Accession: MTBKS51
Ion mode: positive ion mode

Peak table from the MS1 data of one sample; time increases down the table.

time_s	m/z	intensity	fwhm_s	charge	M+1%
715	335.273	6.0e1	15	-	-
716	153.950	3.5e1	12	-	-
718	379.302	6.3e1	9	-	-
718	498.394	4.9e1	18	-	-
718	128.949	3.3e1	27	1	12
718	366.316	5.1e1	12	-	-
718	112.516	3.0e1	20	-	-
719	440.352	1.1e2	27	-	-
719	186.959	6.7e1	14	-	-
719	410.338	5.7e1	10	-	-
719	277.174	3.4e1	13	-	-
721	182.967	4.6e1	4	-	-
722	396.325	5.6e1	20	-	-
722	380.317	3.3e1	5	-	-
723	498.385	5.1e1	5	-	-
724	396.331	5.8e1	4	-	-
724	140.994	3.1e1	21	-	-
726	445.311	3.0e1	6	-	-
726	616.455	4.9e1	18	-	-
728	186.959	5.5e1	3	-	-
728	542.416	4.9e1	20	-	-
729	485.378	3.5e1	15	-	-
729	141.954	4.1e1	6	-	-
729	441.354	3.8e1	9	-	-
730	186.963	5.9e1	3	-	-
730	401.276	4.2e1	8	-	-
730	423.320	4.6e1	12	-	-
732	141.958	5.1e1	27	-	-
732	529.406	4.3e1	27	-	-
732	572.429	8.8e1	23	1	38
732	366.314	5.7e1	4	-	-
732	110.018	4.6e1	4	-	-
732	153.952	4.5e1	15	-	-
732	423.327	4.3e1	7	-	-
733	454.369	6.8e1	8	-	-
733	498.392	6.2e1	12	-	-
733	485.385	4.8e1	10	-	-
733	277.174	3.7e1	8	-	-
733	424.345	3.1e1	14	-	-
734	380.318	4.2e1	9	-	-
735	401.284	4.2e1	8	-	-
736	440.350	1.3e2	20	1	26
736	423.331	3.7e1	7	-	-
736	143.960	3.4e1	6	-	-
737	498.395	6.3e1	6	-	-
737	380.323	4.1e1	13	-	-
737	528.403	1.2e2	37	-	-
737	410.342	7.8e1	22	1	36
737	454.363	7.2e1	10	-	-
737	115.964	3.9e1	63	-	-
737	441.357	3.3e1	5	-	-
738	128.953	3.3e1	4	-	-
738	277.179	3.0e1	6	-	-
739	357.263	3.0e1	5	-	-
740	151.952	3.7e1	4	-	-
740	445.308	3.6e1	14	-	-
741	396.326	6.6e1	25	-	-
741	379.298	5.8e1	23	-	-
741	366.312	5.3e1	14	-	-
742	143.956	3.0e1	4	-	-
744	468.379	3.3e1	5	-	-
745	498.395	3.9e1	4	-	-
745	279.157	3.4e1	14	-	-
745	401.278	2.9e1	10	-	-
746	277.176	3.7e1	4	-	-
746	223.984	3.0e1	6	-	-
747	115.963	3.5e1	3	-	-
747	542.418	3.1e1	10	-	-
748	186.965	6.2e1	5	-	-
748	153.952	3.6e1	15	-	-
750	454.369	4.8e1	3	-	-
750	103.505	4.1e1	49	-	-
752	556.433	4.5e1	14	-	-
752	600.462	3.5e1	25	-	-
752	205.086	3.3e1	7	-	-
753	151.949	4.0e1	25	-	-
753	154.967	3.4e1	6	-	-
754	512.407	4.7e1	16	-	-
754	498.395	3.4e1	12	-	-
754	279.152	3.0e1	6	-	-
756	644.488	3.8e1	4	-	-
757	141.958	4.1e1	15	-	-
757	454.365	4.6e1	7	-	-
758	335.275	4.5e1	12	-	-
758	484.374	6.4e1	4	-	-
758	141.986	3.3e1	11	-	-
758	143.964	3.2e1	4	-	-
759	572.431	3.3e1	13	-	-
761	184.983	6.9e1	43	-	-
761	154.964	3.2e1	3	-	-
761	440.351	5.7e1	14	-	-
761	600.456	3.9e1	14	-	-
762	151.951	4.7e1	7	-	-
762	223.984	3.2e1	5	-	-
763	113.965	4.4e1	4	-	-
763	279.157	4.2e1	12	-	-
765	113.962	4.3e1	4	-	-
765	205.082	4.1e1	15	-	-
766	572.437	3.6e1	5	-	-
767	149.022	1.4e2	34	-	-
767	182.962	6.1e1	4	-	-
767	186.981	4.9e1	6	-	-
767	454.367	3.6e1	4	-	-
768	151.950	3.8e1	5	-	-
769	394.342	3.2e1	5	-	-
769	410.343	4.3e1	11	-	-
770	556.430	4.9e1	15	-	-
770	335.276	3.6e1	4	-	-
771	102.506	7.4e1	188	-	-
771	158.002	6.1e1	15	-	-
771	512.408	5.9e1	22	-	-
772	154.975	4.6e1	6	-	-
772	140.997	3.4e1	4	-	-
773	498.393	3.5e1	13	-	-
773	140.994	3.4e1	31	-	-
774	113.964	4.3e1	24	-	-
774	113.014	4.1e1	21	-	-
774	454.364	3.7e1	4	-	-
775	528.397	4.6e1	9	-	-
775	440.350	4.8e1	4	-	-
775	410.346	4.6e1	5	-	-
775	103.503	3.3e1	5	-	-
776	396.335	4.0e1	10	-	-
776	141.956	4.3e1	19	-	-
776	335.273	3.6e1	4	-	-
776	223.986	3.2e1	13	-	-
777	614.471	3.2e1	4	-	-
777	468.381	5.3e1	32	-	-
777	153.948	3.9e1	3	-	-
779	141.981	4.2e1	10	-	-
779	379.297	3.4e1	8	-	-
780	454.362	4.2e1	9	-	-
780	366.321	3.7e1	5	-	-
780	424.358	4.2e1	12	-	-
780	394.343	3.2e1	8	-	-
781	103.506	3.3e1	6	-	-
781	335.271	3.0e1	2	-	-
781	103.505	4.4e1	93	-	-
781	140.995	3.6e1	4	-	-
781	600.457	3.5e1	4	-	-
782	153.953	4.5e1	4	-	-
782	165.985	3.2e1	10	-	-
782	614.462	3.3e1	7	-	-
782	498.400	3.3e1	6	-	-
783	151.949	4.4e1	16	-	-
783	113.014	3.6e1	13	-	-
785	153.948	4.1e1	4	-	-
785	658.499	4.1e1	3	-	-
786	556.425	3.8e1	4	-	-
786	115.964	4.7e1	55	-	-
787	396.334	4.3e1	12	-	-
787	498.394	3.5e1	24	-	-
788	223.989	3.7e1	4	-	-
788	440.350	5.7e1	10	-	-
788	526.426	3.4e1	7	-	-
789	149.952	8.1e1	95	-	-
789	112.516	4.3e1	41	-	-
789	482.399	3.3e1	6	-	-
790	158.961	5.2e1	5	-	-
790	182.961	6.6e1	15	-	-
790	528.406	5.3e1	10	-	-
790	614.469	4.1e1	12	-	-
791	556.431	3.1e1	3	-	-
791	125.959	3.2e1	3	-	-
792	186.975	5.7e1	5	-	-
792	468.373	4.9e1	9	-	-
793	182.963	6.5e1	6	-	-
794	335.270	3.4e1	4	-	-
795	570.447	4.6e1	21	-	-
795	113.963	3.6e1	10	-	-
796	410.352	6.0e1	12	-	-
796	141.979	5.2e1	4	-	-
796	153.950	4.7e1	11	-	-
796	149.023	4.1e1	18	-	-
797	556.427	3.1e1	3	-	-
797	572.432	4.4e1	13	-	-
798	182.958	7.1e1	7	-	-
798	186.980	4.9e1	5	-	-
798	141.957	3.7e1	7	-	-
799	396.335	4.2e1	5	-	-
800	158.962	5.4e1	39	-	-
800	468.379	3.6e1	15	-	-
801	154.966	3.1e1	8	-	-
801	440.359	5.4e1	7	-	-
801	410.359	5.2e1	8	-	-
801	335.274	3.6e1	18	-	-
802	658.511	3.1e1	5	-	-
803	223.989	4.3e1	4	-	-
803	151.953	4.8e1	5	-	-
803	396.341	4.1e1	4	-	-
804	113.961	3.1e1	6	-	-
804	614.478	4.1e1	9	-	-
804	438.383	3.0e1	4	-	-
805	102.127	3.3e1	35	-	-
805	223.985	4.9e1	24	-	-
806	140.994	5.1e1	21	-	-
807	141.963	4.9e1	6	-	-
807	434.364	3.1e1	6	-	-
808	424.356	5.4e1	5	-	-
808	482.392	3.9e1	5	-	-
